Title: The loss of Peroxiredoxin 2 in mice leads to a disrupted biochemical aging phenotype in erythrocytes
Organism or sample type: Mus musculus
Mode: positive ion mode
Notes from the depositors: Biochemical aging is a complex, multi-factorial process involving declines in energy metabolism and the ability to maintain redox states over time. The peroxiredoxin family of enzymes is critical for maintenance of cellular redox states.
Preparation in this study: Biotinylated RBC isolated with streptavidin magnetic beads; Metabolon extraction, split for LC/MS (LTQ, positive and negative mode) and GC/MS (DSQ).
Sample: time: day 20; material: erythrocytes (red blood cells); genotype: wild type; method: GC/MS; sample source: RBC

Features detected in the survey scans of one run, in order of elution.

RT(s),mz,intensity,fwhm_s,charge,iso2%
1023,96.1,2.4e5,3,-,-
1023,253.1,7.9e4,1,-,-
1023,279.0,7.2e4,4,-,-
1024,280.6,2.3e5,1,-,-
1024,264.9,1.4e5,3,-,-
1024,326.2,1.0e5,8,-,-
1024,431.1,7.5e4,1,-,-
1024,218.9,6.2e4,2,-,-
1024,220.7,1.0e5,1,-,-
1024,190.3,9.7e4,2,-,-
1024,325.6,8.7e4,2,-,-
1024,315.3,6.7e4,2,-,-
1024,429.9,6.5e4,2,-,-
1024,266.2,7.4e4,4,-,-
1024,95.4,6.6e4,2,-,-
1024,189.2,6.4e4,2,-,-
1025,279.5,8.0e4,1,-,-
1025,428.7,7.8e4,3,-,-
1025,119.1,6.5e4,6,-,-
1025,72.4,2.6e5,1,-,-
1025,204.7,1.1e5,7,-,-
1025,119.0,8.4e4,7,-,-
1025,219.3,6.5e4,1,-,-
1025,222.2,7.4e4,4,-,-
1025,253.2,6.6e4,2,-,-
1026,203.1,7.6e4,4,-,-
1026,190.3,9.3e4,3,-,-
1026,179.1,6.5e4,1,-,-
1026,96.4,1.3e5,2,-,-
1026,204.1,7.3e4,3,-,-
1026,210.2,7.1e4,6,-,-
1026,401.1,9.0e4,5,-,-
1026,355.5,7.0e4,3,-,-
1026,78.1,6.2e4,2,-,-
1027,431.2,8.9e4,2,-,-
1027,59.1,8.3e4,5,-,-
1027,311.1,6.3e4,1,-,-
1027,194.1,6.3e4,2,-,-
1027,162.9,8.4e4,2,-,-
1027,295.1,7.0e4,3,-,-
1027,248.9,9.5e4,3,-,-
1027,253.0,7.6e4,1,-,-
1027,134.1,8.5e4,2,-,-
1027,269.1,6.2e4,3,1,-
1027,220.1,6.0e4,1,-,-
1028,326.1,8.9e4,4,-,-
1028,430.2,7.9e4,7,-,-
1028,195.1,6.6e4,4,-,-
1028,249.1,9.8e4,2,-,-
1028,132.4,6.7e4,4,-,-
1029,72.2,1.7e5,2,-,-
1029,324.8,1.0e5,2,-,-
1029,280.7,2.6e5,2,-,-
1030,146.6,2.3e5,3,-,-
1030,190.6,1.6e5,2,-,-
1030,428.8,1.1e5,3,-,-
1030,71.1,6.1e4,3,-,-
1030,197.2,9.0e4,1,-,-
1030,248.9,7.8e4,2,-,-
1031,340.2,8.0e4,3,-,-
1031,121.0,6.7e4,1,-,-
1031,149.1,9.1e4,4,-,-
1031,204.3,7.1e4,2,-,-
1031,268.2,6.5e4,6,-,-
1031,251.2,7.9e4,2,-,-
1031,265.9,6.1e4,3,-,-
1032,117.1,7.0e4,3,-,-
1032,222.3,6.9e4,2,-,-
1032,205.6,1.8e5,2,-,-
1032,415.1,9.4e4,3,-,-
1032,132.4,6.8e4,3,-,-
1032,279.1,6.2e4,3,-,-
1032,324.2,6.1e4,1,-,-
1033,195.3,6.3e4,1,-,-
1033,115.0,6.0e4,7,-,-
1033,131.1,8.0e4,3,-,-
1033,399.0,7.1e4,3,-,-
1033,401.1,6.9e4,3,-,-
1033,177.1,1.4e5,2,-,-
1033,280.2,1.3e5,8,-,-
1033,96.9,7.5e4,1,-,-
1033,356.2,6.1e4,2,-,-
1033,163.0,6.3e4,2,-,-
1034,118.9,8.0e4,2,-,-
1034,121.1,7.2e4,4,-,-
1034,189.0,7.1e4,1,-,-
1034,89.1,6.6e4,1,-,-
1034,206.2,2.9e5,3,-,-
1035,325.5,1.1e5,2,-,-
1035,119.2,9.7e4,3,-,-
1035,149.1,7.4e4,3,-,-
1035,357.1,6.7e4,1,-,-
1035,72.2,1.9e5,3,-,-
1035,340.1,8.7e4,4,-,-
1035,148.5,6.9e4,1,-,-
1035,223.1,6.2e4,2,-,-
1036,145.6,8.2e4,2,-,-
1036,356.1,7.7e4,1,-,-
1036,430.2,7.2e4,1,-,-
1036,328.1,6.8e4,4,-,-
